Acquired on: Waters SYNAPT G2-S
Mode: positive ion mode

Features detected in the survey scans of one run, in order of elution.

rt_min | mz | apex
4.53 | 251.163 | 2.6e2
4.53 | 309.938 | 2.5e2
4.53 | 272.878 | 1.6e2
4.53 | 230.958 | 1.3e2
4.53 | 209.926 | 1.2e2
4.55 | 158.096 | 7.2e2
4.55 | 130.159 | 4.7e2
4.55 | 225.110 | 4.1e2
4.55 | 140.962 | 2.6e2
4.55 | 286.923 | 1.9e2
4.55 | 181.931 | 1.6e2
4.55 | 141.072 | 1.4e2
4.56 | 475.325 | 3.2e2
4.56 | 181.987 | 3.1e2
4.56 | 223.908 | 1.9e2
4.56 | 276.893 | 1.7e2
4.56 | 143.960 | 1.4e2
4.56 | 240.883 | 1.2e2
4.56 | 172.990 | 1.1e2
4.59 | 257.147 | 9.5e2
4.59 | 259.894 | 1.5e2
4.59 | 126.970 | 1.4e2
4.59 | 234.185 | 1.4e2
4.59 | 270.888 | 1.3e2
4.59 | 245.102 | 1.3e2
4.59 | 310.937 | 1.1e2
4.61 | 299.923 | 2.1e2
4.61 | 279.865 | 1.7e2
4.61 | 240.928 | 1.2e2
4.63 | 209.165 | 1.1e3
4.63 | 136.931 | 6.5e2
4.63 | 100.112 | 5.9e2
4.63 | 309.203 | 2.3e2
4.63 | 527.243 | 2.0e2
4.63 | 277.872 | 1.2e2
4.63 | 259.115 | 1.2e2
4.63 | 226.159 | 1.2e2
4.63 | 267.902 | 1.1e2
4.63 | 196.917 | 1.1e2
4.64 | 142.961 | 2.0e2
